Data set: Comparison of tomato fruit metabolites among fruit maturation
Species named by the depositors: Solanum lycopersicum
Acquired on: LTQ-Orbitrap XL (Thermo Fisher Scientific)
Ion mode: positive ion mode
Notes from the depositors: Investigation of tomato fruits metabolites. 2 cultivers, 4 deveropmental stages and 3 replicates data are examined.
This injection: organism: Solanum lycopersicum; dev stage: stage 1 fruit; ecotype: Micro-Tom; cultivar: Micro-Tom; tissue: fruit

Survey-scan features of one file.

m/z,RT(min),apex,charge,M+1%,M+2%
121.122,0.07,7.0e5,-,-,-
103.112,0.34,4.5e5,-,-,-
121.122,0.57,7.7e5,-,-,-
102.091,0.68,7.2e5,-,-,-
151.035,0.70,3.7e7,1,7,18
170.066,0.70,1.5e7,1,8,20
128.019,0.70,3.9e6,1,3,18
146.165,0.70,2.4e6,1,8,-
239.967,0.70,1.7e6,-,-,-
423.955,0.70,1.0e6,-,-,-
268.948,0.70,8.6e5,-,-,-
384.926,0.70,5.9e5,-,-,-
198.940,0.70,5.3e5,-,-,-
383.929,0.70,5.1e5,-,-,-
309.974,0.70,5.1e5,-,-,-
496.908,0.70,4.9e5,-,-,-
258.998,0.70,4.3e5,-,-,-
151.035,0.72,4.4e7,1,6,15
223.989,0.72,1.5e7,1,25,27
152.036,0.72,5.6e6,1,8,7
265.016,0.72,5.2e6,1,26,27
284.047,0.72,3.4e6,1,23,26
242.000,0.72,2.7e6,1,25,27
171.067,0.72,2.4e6,1,9,7
243.020,0.72,2.3e6,1,25,29
169.046,0.72,1.6e6,1,12,15
200.973,0.72,1.6e6,1,21,21
167.013,0.72,1.5e6,-,-,-
123.040,0.72,1.5e6,1,13,14
182.962,0.72,1.2e6,-,-,-
147.050,0.72,1.2e6,1,12,17
189.097,0.72,1.2e6,1,13,19
132.998,0.72,1.1e6,-,-,-
175.045,0.72,9.4e5,1,9,15
114.988,0.72,9.0e5,-,-,-
105.003,0.72,8.4e5,1,9,15
158.012,0.72,7.2e5,-,-,-
131.037,0.72,6.6e5,-,-,-
261.031,0.72,6.5e5,1,25,23
129.020,0.72,6.1e5,-,-,-
130.040,0.72,5.7e5,-,-,-
157.015,0.72,5.7e5,-,-,-
102.034,0.72,5.3e5,-,-,-
197.041,0.72,4.8e5,-,-,-
255.939,0.72,4.5e5,1,21,-
110.009,0.74,3.0e7,1,13,18
112.087,0.74,7.4e5,-,-,-
130.086,0.74,5.5e5,-,-,-
174.896,0.79,2.2e6,-,-,-
164.074,0.79,6.6e5,-,-,-
290.847,0.81,4.4e6,-,-,-
212.852,0.81,2.5e6,-,-,-
124.923,0.81,1.8e6,-,-,-
296.813,0.81,1.2e6,-,-,-
208.884,0.81,1.0e6,-,-,-
189.160,0.81,9.8e5,-,-,-
222.988,0.83,4.0e6,1,5,14
256.982,0.83,3.6e6,-,-,-
302.988,0.83,2.3e6,-,-,-
209.957,0.83,7.7e5,-,-,-
208.973,0.83,6.3e5,-,-,-
185.032,0.85,6.0e6,1,6,7
147.076,0.85,3.7e6,-,-,-
167.022,0.85,1.6e6,-,-,-
142.026,0.85,9.8e5,-,-,-
296.066,0.85,9.1e5,-,-,-
219.026,0.87,3.4e7,1,6,7
104.071,0.87,3.3e7,1,4,-
104.107,0.87,1.2e7,1,9,-
130.050,0.87,2.6e6,-,-,-
282.087,0.87,9.6e5,2,18,-
543.132,0.87,9.4e5,1,21,8
203.053,0.87,7.7e5,-,-,-
118.086,0.87,6.8e5,-,-,-
175.119,0.87,6.8e5,-,-,-
399.144,0.87,5.4e5,-,-,-
517.012,0.87,4.7e5,-,-,-
381.079,0.89,5.4e7,1,13,7
723.196,0.89,3.6e6,1,28,4
446.187,0.89,3.2e6,1,14,-
1065.312,0.89,8.6e5,-,-,-
160.097,0.89,6.3e5,-,-,-
365.105,0.89,6.2e5,1,16,-
323.074,0.89,4.6e5,-,-,-
489.193,0.89,4.3e5,-,-,-
104.071,0.91,2.0e7,1,6,-
138.055,0.91,1.5e7,1,7,-
148.060,0.91,2.7e6,1,7,21
286.092,0.91,1.4e6,1,12,-
116.071,0.91,9.8e5,-,-,-
161.092,0.91,6.2e5,-,-,-
191.103,0.91,5.1e5,-,-,-
258.110,0.91,4.9e5,-,-,-
490.177,0.91,4.8e5,1,24,-
953.179,0.91,4.5e5,1,34,-
249.037,0.91,4.5e5,-,-,-
205.118,0.91,4.5e5,-,-,-
308.091,0.93,8.7e6,1,11,5
130.050,0.93,5.9e6,1,6,-
118.086,0.93,5.1e6,1,6,-
348.070,0.93,1.3e6,-,-,-
361.053,0.93,1.3e6,1,10,6
573.106,0.93,1.1e6,1,19,5
476.161,0.93,1.0e6,1,17,-
244.093,0.93,8.7e5,-,-,-
130.086,0.93,7.5e5,-,-,-
189.123,0.93,7.2e5,-,-,-
256.082,0.93,7.0e5,-,-,-
131.118,0.93,5.3e5,-,-,-
332.134,0.93,5.3e5,-,-,-
147.076,0.94,1.4e7,1,6,1
325.113,0.94,1.5e6,-,-,-
120.066,0.94,6.8e5,-,-,-
230.990,0.96,4.5e7,1,7,7
134.045,0.96,2.3e6,1,5,-
193.034,0.96,1.5e6,-,-,-
215.016,0.96,1.0e6,1,8,-
423.017,0.96,9.1e5,1,12,7
133.061,0.96,7.2e5,-,-,-
176.092,0.96,6.0e5,-,-,-
182.081,0.98,7.8e6,1,10,-
165.055,0.98,1.3e6,1,8,-
611.062,0.98,7.8e5,-,-,-
407.031,0.98,5.7e5,-,-,-
136.076,0.98,5.6e5,1,8,-
121.065,0.98,5.2e5,-,-,-
460.973,1.00,9.5e5,1,13,16
145.050,1.00,8.5e5,1,8,-
268.946,1.00,7.4e5,1,6,15
587.094,1.00,6.1e5,1,25,14
557.120,1.02,5.4e5,1,22,11
102.055,1.02,4.6e5,-,-,-
343.123,1.06,9.7e5,1,13,-
163.060,1.06,8.9e5,1,6,-
127.039,1.06,7.5e5,1,9,-
198.097,1.06,7.1e5,1,6,-
180.087,1.06,6.3e5,1,7,-
360.150,1.08,3.2e6,1,13,2
132.102,1.08,1.8e6,-,-,-
132.102,1.16,2.7e6,-,-,-
235.180,1.20,1.8e6,1,15,-
340.124,1.20,1.2e6,1,13,-
102.091,1.20,6.6e5,-,-,-
121.122,1.22,7.4e5,-,-,-
177.039,1.25,1.4e6,1,6,-
103.112,1.27,5.2e5,-,-,-
210.061,1.31,2.0e7,1,7,1
308.091,1.31,1.4e7,1,11,4
193.034,1.31,1.1e7,1,7,1
175.024,1.31,7.7e6,1,6,1
348.070,1.31,2.2e6,1,11,-
147.029,1.31,1.4e6,-,-,-
150.058,1.31,1.3e6,-,-,-
129.018,1.31,1.2e6,-,-,-
157.013,1.31,7.1e5,-,-,-
324.050,1.31,6.8e5,1,11,-
179.049,1.31,5.7e5,-,-,-
188.092,1.31,5.7e5,1,6,-
385.061,1.31,4.6e5,1,15,-
130.050,1.33,3.6e6,1,5,-
162.076,1.33,1.5e6,1,6,-
322.077,1.33,6.5e5,-,-,-
409.019,1.37,1.2e6,1,12,-
438.981,1.37,1.1e6,1,11,11
102.091,1.39,7.3e5,-,-,-
284.134,1.42,9.5e5,1,12,-
133.105,1.42,8.8e5,-,-,-
176.055,1.44,1.2e6,1,7,-
132.102,1.46,2.1e7,1,7,-
165.055,1.46,1.3e6,-,-,-
183.085,1.46,8.4e5,-,-,-
324.129,1.46,6.3e5,1,12,-
132.102,1.50,2.4e7,1,6,-
374.108,1.50,4.6e5,1,17,-
182.081,1.52,1.8e7,1,0,1
165.055,1.52,3.2e6,1,10,-
183.085,1.52,1.8e6,1,4,-
136.076,1.54,1.2e6,1,9,-
121.065,1.54,9.0e5,-,-,-
294.118,1.58,6.6e5,1,14,-
132.102,1.60,2.3e7,1,7,-
121.065,1.60,2.5e6,1,12,-
268.104,1.62,6.4e6,1,10,1
121.065,1.62,3.0e6,1,10,-
339.155,1.65,6.4e5,1,17,-
138.091,1.69,2.8e6,-,-,-
102.091,1.71,8.4e5,-,-,-
253.128,1.79,7.9e5,1,10,-
284.099,1.82,1.5e6,1,10,8
152.057,1.82,6.7e5,1,5,-
121.122,1.82,6.6e5,-,-,-
160.076,1.82,6.2e5,-,-,-
277.092,1.96,4.4e5,1,13,-
452.176,2.05,1.9e6,1,19,2
121.122,2.05,7.1e5,-,-,-
121.122,2.15,7.2e5,-,-,-
207.050,2.32,6.4e5,-,-,-
224.076,2.40,7.0e5,-,-,-
121.122,2.43,7.9e5,-,-,-
103.112,2.43,4.4e5,-,-,-
102.091,2.45,7.7e5,-,-,-
160.076,2.51,5.2e6,-,-,-
166.086,2.53,1.1e6,-,-,-
177.102,2.58,4.3e6,1,11,-
120.081,2.58,7.0e5,-,-,-
160.076,2.62,4.9e6,1,11,-
120.081,2.62,2.9e6,-,-,-
166.086,2.64,1.8e7,1,12,-
120.081,2.75,6.1e6,1,9,-
570.218,2.77,4.4e5,1,26,4
166.086,2.79,3.2e7,1,10,-
120.081,2.79,6.8e6,1,8,-
121.122,2.81,7.0e5,-,-,-
120.081,2.84,6.0e6,1,9,-
167.090,2.86,2.5e6,-,-,-
166.089,2.86,5.2e5,1,8,-
166.083,2.86,4.4e5,1,7,-
121.122,2.96,8.0e5,-,-,-
166.086,2.98,4.8e6,-,-,-
121.122,3.39,9.0e5,-,-,-
103.112,3.39,4.9e5,1,10,-
102.091,3.62,8.0e5,-,-,-
121.122,3.82,7.7e5,-,-,-
220.118,3.91,6.3e5,1,10,-
103.112,3.94,4.6e5,-,-,-
103.112,4.33,4.4e5,-,-,-
102.091,4.36,8.5e5,-,-,-
103.112,4.56,4.5e5,-,-,-
121.122,4.91,7.8e5,-,-,-
248.149,5.04,7.2e5,1,12,-
631.198,5.20,8.9e5,1,30,5
382.171,5.30,9.8e5,1,16,1
102.091,5.30,9.2e5,-,-,-
220.118,5.30,5.1e5,1,10,-
102.091,5.40,9.8e5,-,-,-
102.091,5.52,9.4e5,-,-,-
121.122,5.52,7.1e5,-,-,-
193.134,5.55,5.0e5,-,-,-
102.091,5.60,9.2e5,-,-,-
204.087,5.60,9.2e5,1,8,-
193.134,5.66,7.8e5,1,14,-
102.091,5.92,7.9e5,-,-,-
284.197,6.01,2.6e6,1,16,1
121.122,6.01,6.3e5,-,-,-
205.097,6.03,2.1e6,-,-,-
188.071,6.03,1.0e6,1,12,-
188.071,6.10,4.9e6,-,-,-
189.074,6.20,1.1e6,1,5,-
102.091,6.20,9.8e5,-,-,-
188.071,6.25,1.0e7,1,11,1
205.097,6.27,2.2e7,1,12,1
409.187,6.27,2.0e6,1,23,2
102.091,6.34,7.5e5,-,-,-
446.250,6.43,1.1e6,1,22,-
121.122,6.43,5.4e5,-,-,-
251.139,6.50,1.9e6,1,15,1
102.091,6.55,9.7e5,-,-,-
207.149,6.57,5.5e5,1,14,-
156.654,6.57,5.0e5,-,-,-
165.167,6.65,8.4e5,2,17,-
121.122,6.65,5.1e5,-,-,-
240.171,6.82,9.5e5,1,13,-
121.122,6.88,5.1e5,-,-,-
416.239,6.93,2.3e6,1,21,1
102.091,7.02,9.8e5,-,-,-
121.122,7.02,5.2e5,-,-,-
405.175,7.11,5.2e5,1,20,-
422.202,7.13,3.7e6,1,21,-
207.102,7.13,7.1e5,1,12,-
298.097,7.16,1.0e6,1,11,4
161.107,7.16,7.7e5,-,-,-
225.112,7.16,5.3e5,1,16,-
144.081,7.19,2.1e6,1,18,-
102.091,7.24,8.3e5,-,-,-
144.081,7.31,8.7e6,1,12,1
144.081,7.35,9.7e6,1,11,1
161.107,7.35,6.2e6,1,0,-
162.111,7.35,7.0e5,1,4,-
102.091,7.37,7.9e5,-,-,-
254.186,7.45,3.8e6,1,14,1
309.144,7.54,2.4e6,1,15,1
144.081,7.54,1.9e6,-,-,-
102.091,7.54,9.1e5,-,-,-
584.219,7.56,4.7e5,1,24,4
346.132,7.78,7.2e5,1,15,5
102.091,7.81,1.1e6,-,-,-
416.239,7.89,2.6e6,1,22,2
631.198,7.92,1.1e6,1,27,6
405.175,8.20,5.4e5,1,20,-
235.144,8.26,4.5e5,1,13,-
102.091,8.32,1.1e6,-,-,-
372.213,8.38,2.0e6,1,16,1
102.091,8.44,8.1e5,-,-,-
102.091,8.52,1.1e6,-,-,-
266.162,8.52,9.6e5,2,28,-
464.176,8.64,1.1e6,1,21,2
450.197,8.80,2.0e6,1,21,2
405.175,8.80,9.9e5,1,21,5
225.112,8.80,7.9e5,1,13,-
422.202,8.80,7.3e5,1,19,-
207.102,8.80,7.0e5,1,12,-
387.165,8.80,6.0e5,1,20,-
462.233,8.99,1.3e6,1,23,2
265.143,8.99,7.5e5,1,16,-
445.207,8.99,6.9e5,1,22,-
427.196,8.99,4.9e5,1,21,-
335.134,9.16,6.7e5,1,15,-
210.160,9.20,1.1e6,1,12,-
102.091,9.20,9.3e5,-,-,-
344.134,9.23,4.2e6,1,16,1
293.150,9.27,8.3e6,1,16,1
480.171,9.42,1.7e6,1,21,2
102.091,9.74,1.2e6,-,-,-
265.155,9.79,6.8e6,1,15,1
532.250,9.84,5.0e5,1,25,3
130.050,9.87,4.8e5,-,-,-
145.050,9.92,4.6e5,-,-,-
102.091,9.98,9.4e5,-,-,-
984.356,10.10,7.6e5,1,44,15
194.081,10.22,8.1e5,1,11,-
130.050,10.24,1.0e6,1,7,-
822.303,10.24,5.4e5,1,37,9
102.091,10.30,1.1e6,-,-,-
163.039,10.32,4.0e6,-,-,-
406.207,10.42,8.8e6,1,20,1
209.117,10.42,6.1e6,1,13,1
164.042,10.42,6.4e5,-,-,-
794.381,10.42,5.4e5,1,40,-
760.302,10.42,5.1e5,1,44,9
163.039,10.46,7.0e6,1,10,1
194.081,10.48,6.7e5,-,-,-
355.102,10.50,3.9e7,1,18,1
163.039,10.50,7.4e6,1,9,1
372.129,10.50,4.4e6,1,17,1
726.224,10.50,2.4e6,1,35,8
420.186,10.62,5.3e6,1,19,1
438.233,10.66,1.5e6,1,18,2
276.181,10.66,4.3e5,1,14,-
323.160,10.71,4.5e6,1,16,1
194.081,10.73,8.7e5,1,10,-
380.032,10.73,6.4e5,-,-,-
130.050,10.76,9.5e5,1,5,-
127.039,10.76,5.3e5,-,-,-
436.181,10.81,1.5e6,1,20,2
568.260,10.87,7.6e5,1,27,-
102.091,10.90,1.0e6,-,-,-
370.171,10.90,4.9e5,1,16,-
406.207,10.93,1.9e6,1,20,1
209.117,10.93,1.4e6,1,12,-
130.050,10.96,9.3e5,1,6,-
145.050,10.96,6.3e5,-,-,-
194.081,10.99,9.0e5,1,11,-
354.176,11.02,1.2e6,1,17,-
404.155,11.16,4.3e5,1,22,-
130.050,11.19,8.2e5,-,-,-
502.239,11.22,8.7e5,1,22,3
102.091,11.24,9.7e5,-,-,-
194.081,11.24,9.2e5,1,11,-
130.050,11.27,9.5e5,1,5,-
127.039,11.27,6.5e5,1,8,-
230.102,11.27,4.3e5,-,-,-
168.654,11.32,7.4e5,-,-,-
177.669,11.37,1.3e6,-,-,-
151.112,11.37,7.1e5,-,-,-
445.182,11.41,6.0e5,1,20,-
177.167,11.43,7.3e6,2,21,-
353.327,11.43,5.2e6,1,21,2
168.654,11.43,3.8e6,2,21,-
203.223,11.43,1.5e6,1,10,-
160.141,11.43,9.6e5,1,2,-
276.180,11.43,5.5e5,1,14,-
194.081,11.47,9.2e5,1,10,-
130.050,11.47,8.8e5,-,-,-
145.050,11.47,7.5e5,-,-,-
195.065,11.49,9.7e5,1,10,-
357.118,11.49,4.5e5,1,17,-
168.654,11.54,2.5e6,1,3,-
102.091,11.60,8.6e5,-,-,-
178.175,11.68,1.2e6,2,20,-
387.201,11.68,1.2e6,1,17,-
355.343,11.68,6.9e5,1,17,-
169.662,11.68,5.8e5,2,21,-
207.138,11.68,5.5e5,1,12,-
372.129,11.70,5.3e5,1,17,-
400.218,11.72,1.1e6,1,16,-
130.050,11.72,8.0e5,1,6,-
355.102,11.72,6.8e5,1,18,-
307.165,11.72,4.9e5,1,17,-
227.128,11.75,3.6e6,1,13,1
389.180,11.75,1.2e6,1,21,-
194.081,11.75,8.1e5,1,11,-
230.102,11.75,4.4e5,-,-,-
406.207,11.77,5.4e6,1,20,1
102.091,11.82,9.6e5,-,-,-
194.081,11.95,9.7e5,1,11,-
130.050,11.95,8.8e5,1,5,-
145.050,11.95,7.4e5,1,7,-
232.191,11.98,5.9e5,1,13,-
230.102,11.98,5.0e5,1,12,-
127.039,12.00,6.0e5,-,-,-
